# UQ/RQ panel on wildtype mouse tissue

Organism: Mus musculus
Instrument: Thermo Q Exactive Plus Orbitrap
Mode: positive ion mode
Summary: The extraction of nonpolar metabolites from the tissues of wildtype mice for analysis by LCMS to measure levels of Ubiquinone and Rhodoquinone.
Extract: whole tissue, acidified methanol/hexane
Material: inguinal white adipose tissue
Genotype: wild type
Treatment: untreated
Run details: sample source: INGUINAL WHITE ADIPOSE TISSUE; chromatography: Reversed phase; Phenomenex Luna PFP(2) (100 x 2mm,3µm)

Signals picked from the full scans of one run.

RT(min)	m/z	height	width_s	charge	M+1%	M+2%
0.88	768.5	9.3e5	1	-	-	-
0.89	768.5	1.0e6	1	1	48	14
0.89	773.5	3.6e5	1	1	52	14
0.89	751.5	3.1e5	2	1	61	17
0.89	796.6	1.0e5	1	1	54	13
0.89	789.5	6.5e4	2	-	-	-
0.94	664.5	5.4e4	3	-	-	-
0.97	620.4	5.5e4	2	1	39	9
1.21	614.5	6.6e4	3	1	43	-
3.45	641.4	1.3e5	2	1	36	-
3.45	872.8	1.2e5	2	-	-	-
3.45	603.5	1.2e5	2	-	-	-
3.45	685.4	1.0e5	3	1	37	16
3.45	854.7	9.0e4	3	-	-	-
3.45	904.7	6.1e4	2	-	-	-
3.45	846.7	6.1e4	2	1	66	-
3.45	887.8	5.3e4	2	-	-	-
3.47	663.5	7.3e4	7	-	-	-
3.95	790.6	5.6e4	37	1	54	-
4.02	752.6	9.0e4	14	-	-	-
4.06	722.5	5.3e4	7	1	47	-
4.08	620.4	7.3e4	8	-	-	-
4.09	628.2	3.3e5	2	1	58	-
4.09	630.2	1.4e5	2	1	15	18
4.09	634.5	7.0e4	24	-	-	-
4.09	631.2	5.5e4	2	1	45	-
4.10	812.5	1.4e5	8	1	59	17
4.10	603.5	7.4e4	7	-	-	-
4.10	601.5	6.5e4	4	1	46	-
4.10	610.6	4.7e4	7	1	40	-
4.11	716.6	5.6e4	20	-	-	-
4.11	644.5	5.2e4	9	-	-	-
4.11	635.5	4.8e4	17	-	-	-
4.12	628.5	6.8e4	10	-	-	-
4.12	722.5	6.4e4	15	-	-	-
4.12	648.4	5.0e4	3	1	42	-
4.14	706.5	5.4e4	6	-	-	-
4.14	632.5	5.2e4	2	-	-	-
4.15	672.5	7.1e4	13	-	-	-
4.15	688.5	5.3e4	14	-	-	-
4.16	620.4	9.0e4	79	-	-	-
4.16	628.5	7.9e4	9	1	45	-
4.16	604.0	6.2e4	3	-	-	-
4.16	870.6	5.1e4	3	1	48	-
4.18	708.5	7.7e4	14	-	-	-
4.19	632.5	1.5e5	7	1	43	-
4.19	633.0	8.0e4	4	-	-	-
4.19	621.4	4.8e4	13	-	-	-
4.20	934.6	8.4e4	6	1	56	-
4.20	856.5	6.4e4	9	1	59	21
4.20	642.5	6.4e4	17	-	-	-
4.20	644.5	5.0e4	11	-	-	-
4.21	661.5	1.2e5	5	-	-	-
4.21	603.5	9.4e4	12	-	-	-
4.21	677.5	6.8e4	11	-	-	-
4.21	648.5	6.3e4	12	-	-	-
4.21	707.0	4.8e4	11	-	-	-
4.22	706.5	7.2e4	7	1	47	-
4.23	702.2	4.2e5	2	1	71	-
4.23	615.4	1.1e5	2	1	40	-
4.23	662.0	1.1e5	11	1	21	-
4.23	660.4	7.9e4	2	-	-	-
4.23	764.6	6.0e4	10	1	59	-
4.23	793.6	4.9e4	13	-	-	-
4.23	656.5	4.8e4	2	1	14	-
4.24	632.5	1.2e5	2	1	44	-
4.24	633.0	9.6e4	4	1	21	-
4.24	607.4	6.9e4	2	1	33	-
4.24	735.5	6.8e4	11	1	69	-
4.24	604.0	6.4e4	10	-	-	-
4.24	674.5	5.6e4	4	-	-	-
4.24	736.0	4.8e4	10	1	24	-
4.25	691.0	1.3e5	10	-	-	-
4.25	662.5	6.6e4	11	-	-	-
4.27	777.6	7.1e4	3	-	-	-
4.27	822.6	4.7e4	10	-	-	-
4.28	641.4	1.1e5	25	1	39	-
4.28	669.4	5.8e4	49	-	-	-
4.29	719.5	1.7e5	7	1	51	-
4.30	690.5	1.8e5	10	1	43	12
4.30	661.5	1.6e5	7	-	-	-
4.30	962.6	1.3e5	4	1	72	28
4.30	633.0	7.9e4	4	-	-	-
4.30	656.5	7.0e4	5	-	-	-
4.30	657.5	5.8e4	6	-	-	-
4.31	632.5	1.2e5	9	-	-	-
4.31	638.6	4.7e4	4	-	-	-
4.31	629.5	4.7e4	16	1	65	-
4.32	720.0	1.3e5	9	-	-	-
4.32	631.5	4.7e4	12	-	-	-
4.33	748.6	1.5e5	9	1	47	18
4.33	619.4	6.6e4	3	-	-	-
4.33	603.5	5.3e4	12	-	-	-
4.33	729.4	5.0e4	33	-	-	-
4.34	777.6	1.3e5	7	1	53	-
4.34	612.6	4.9e4	6	-	-	-
4.35	749.1	1.3e5	8	1	24	11
4.35	696.5	1.0e5	3	1	40	-
4.35	807.1	8.2e4	7	-	-	-
4.36	776.2	2.8e5	2	1	69	-
4.36	679.5	2.2e5	2	-	-	-
4.36	778.2	1.7e5	2	1	45	25
4.36	806.6	1.1e5	8	1	58	-
4.36	724.5	8.3e4	3	1	51	-
4.37	603.5	6.9e4	2	1	44	-
4.37	836.1	6.3e4	6	1	26	-
4.37	612.6	5.1e4	7	1	37	-
4.38	835.6	6.8e4	9	1	68	-
4.38	864.6	5.7e4	10	-	-	-
4.42	801.6	1.5e5	3	1	53	-
4.42	827.6	1.1e5	3	1	57	-
4.42	796.6	1.0e5	3	1	58	-
4.42	657.5	9.9e4	4	-	-	-
4.42	631.5	8.2e4	4	-	-	-
4.42	822.6	7.9e4	3	1	61	-
4.42	865.2	4.7e4	7	1	30	-
4.43	615.5	6.3e4	4	-	-	-
4.46	603.5	7.6e4	6	-	-	-
4.47	612.6	4.7e4	9	-	-	-
4.49	850.3	2.2e5	4	1	86	-
4.49	852.3	1.6e5	3	1	53	24
4.50	798.6	1.6e5	4	1	64	-
4.50	803.6	1.5e5	4	1	54	21
4.50	824.7	1.5e5	5	1	60	-
4.50	829.6	1.4e5	5	-	-	-
4.51	712.5	2.1e5	2	1	64	20
4.51	740.5	7.9e4	4	1	62	-
4.51	888.6	7.5e4	4	-	-	-
4.51	652.6	7.1e4	4	1	37	-
4.51	717.4	7.1e4	2	1	39	-
4.51	695.4	6.8e4	2	1	36	-
4.51	654.6	5.9e4	3	1	30	-
4.52	634.5	1.9e5	3	1	49	21
4.52	617.5	1.7e5	3	1	41	24
4.52	639.5	1.3e5	2	1	44	-
4.52	659.5	1.2e5	3	1	63	29
4.52	658.5	1.1e5	4	-	-	-
4.52	655.5	8.7e4	5	1	43	-
4.52	768.5	6.0e4	5	1	51	-
4.52	757.6	5.5e4	6	-	-	-
4.52	684.6	5.2e4	4	-	-	-
4.52	601.5	5.1e4	6	1	54	-
4.52	641.5	4.9e4	4	-	-	-
4.53	962.8	4.0e5	2	1	61	-
4.53	936.7	3.8e5	3	1	73	-
4.53	941.7	2.0e5	3	1	63	-
4.53	967.7	1.9e5	2	1	60	-
4.53	607.4	1.6e5	2	1	34	12
4.53	830.6	1.5e5	4	1	53	25
4.53	686.6	1.3e5	4	1	51	-
4.53	691.5	1.1e5	4	-	-	-
4.53	744.6	8.9e4	4	-	-	-
4.53	615.6	8.1e4	5	1	39	-
4.53	745.6	7.8e4	3	1	65	-
4.53	957.7	7.2e4	4	1	77	-
4.53	652.4	7.1e4	3	1	37	-
4.53	772.6	6.7e4	4	-	-	-
4.53	784.6	6.7e4	7	-	-	-
4.53	835.6	6.7e4	4	1	83	-
4.53	939.7	6.4e4	13	1	76	-
4.53	983.7	6.2e4	3	1	63	-
4.53	782.6	6.1e4	4	1	65	-
4.53	624.4	6.1e4	3	1	42	-
4.53	808.7	5.8e4	9	-	-	-
4.53	838.7	5.7e4	11	-	-	-
4.53	694.6	5.6e4	5	1	52	-
4.53	816.6	5.5e4	15	-	-	-
4.53	643.5	5.2e4	6	-	-	-
4.54	607.4	1.3e5	3	1	44	16
4.54	700.6	1.2e5	4	1	55	-
4.54	603.5	1.2e5	6	1	40	-
4.54	610.6	1.0e5	3	1	38	-
4.54	720.6	9.1e4	4	1	34	-
4.54	718.6	8.7e4	2	-	-	-
4.54	758.6	8.3e4	4	-	-	-
4.54	705.5	8.2e4	4	1	46	-
4.54	714.6	7.8e4	3	1	74	-
4.54	719.5	7.4e4	3	-	-	-
4.54	812.7	7.1e4	4	1	79	-
4.54	608.4	6.7e4	3	1	30	-
4.54	810.7	6.6e4	3	-	-	-
4.54	771.6	6.1e4	5	-	-	-
4.54	766.6	6.0e4	3	1	53	-
4.54	811.6	6.0e4	10	-	-	-
4.54	624.6	5.6e4	6	1	46	-
4.54	817.6	5.6e4	5	1	72	-
4.54	742.6	5.3e4	3	-	-	-
4.54	852.7	5.2e4	10	1	66	-
4.54	740.6	5.0e4	4	-	-	-
4.54	839.7	5.0e4	13	-	-	-
4.54	680.6	4.9e4	13	-	-	-
4.55	631.5	1.1e5	3	-	-	-
4.55	674.5	9.8e4	2	1	44	21
4.55	792.7	5.8e4	5	1	56	-
4.55	698.6	5.2e4	3	1	60	-
4.58	604.5	5.9e4	2	1	45	23
4.59	647.5	2.9e5	2	1	7	16
4.59	648.5	1.4e5	3	1	33	12
4.59	692.5	9.3e4	2	1	49	-
4.59	754.6	5.9e4	5	-	-	-
